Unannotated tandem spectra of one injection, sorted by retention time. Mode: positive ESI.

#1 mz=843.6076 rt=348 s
-----
peak 829.581 100
peak 780.551 7
peak 59.063 25
-----

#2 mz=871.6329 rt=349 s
-----
peak 862.622 67
peak 854.565 100
peak 844.608 69
peak 843.577 75
peak 842.578 34
peak 829.586 14
peak 804.553 8
peak 682.560 3
peak 538.519 12
peak 520.507 76
peak 502.494 8
peak 490.506 3
peak 264.267 28
peak 184.073 5
peak 88.112 4
-----

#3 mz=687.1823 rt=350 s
-----
peak 687.178 100
peak 671.240 8
peak 669.547 42
peak 580.102 8
peak 507.495 32
peak 489.489 11
peak 488.487 9
peak 446.118 8
peak 430.086 8
peak 416.130 10
peak 415.126 9
peak 374.080 20
peak 373.076 13
peak 372.102 65
peak 371.100 58
peak 360.032 12
peak 359.028 8
peak 356.069 52
peak 355.069 52
peak 300.064 24
peak 299.058 21
peak 298.081 8
peak 297.077 8
peak 285.016 12
peak 251.254 12
peak 250.254 16
peak 223.063 18
peak 184.073 10
-----

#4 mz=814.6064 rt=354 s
-----
peak 814.601 12
peak 756.552 100
peak 184.073 21
-----

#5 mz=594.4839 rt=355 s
-----
peak 594.482 100
peak 445.403 2
peak 445.363 45
peak 428.380 4
peak 427.381 3
peak 427.360 2
peak 417.372 6
peak 399.351 2
peak 369.385 2
peak 369.349 9
peak 307.298 7
peak 289.289 8
peak 217.118 2
peak 215.169 2
peak 205.122 3
peak 203.125 2
peak 193.086 2
peak 184.070 5
peak 177.166 2
peak 165.090 3
peak 165.056 4
peak 163.147 6
peak 161.130 2
peak 147.116 2
peak 139.073 11
peak 135.113 4
peak 124.998 3
peak 104.106 6
-----

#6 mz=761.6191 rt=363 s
-----
peak 706.562 100
peak 703.573 23
peak 185.074 4
peak 184.072 34
-----

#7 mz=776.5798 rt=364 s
-----
peak 776.578 98
peak 768.552 100
peak 184.072 40
-----

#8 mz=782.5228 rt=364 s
-----
peak 780.061 15
peak 776.573 6
peak 768.548 3
peak 520.337 5
peak 185.072 5
peak 184.959 5
peak 184.072 100
peak 124.999 5
-----

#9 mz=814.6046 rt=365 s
-----
peak 814.601 10
peak 784.573 100
peak 756.550 30
peak 185.075 5
peak 184.072 25
-----

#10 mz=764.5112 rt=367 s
-----
peak 725.555 3
peak 706.534 28
peak 686.178 27
peak 623.501 100
peak 579.532 3
peak 373.080 4
peak 371.100 12
peak 355.068 14
peak 339.288 3
peak 337.272 5
peak 299.060 6
peak 184.072 19
-----

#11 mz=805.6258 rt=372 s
-----
peak 782.567 16
peak 746.479 88
peak 745.475 11
peak 698.496 44
peak 681.470 100
peak 622.486 75
peak 621.484 13
peak 600.503 12
peak 184.072 55
peak 146.981 7
-----

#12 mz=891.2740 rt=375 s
-----
peak 891.273 34
peak 770.566 100
peak 581.537 17
peak 580.535 3
peak 184.072 16
peak 59.062 5
-----

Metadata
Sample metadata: run type: pooled QC
Data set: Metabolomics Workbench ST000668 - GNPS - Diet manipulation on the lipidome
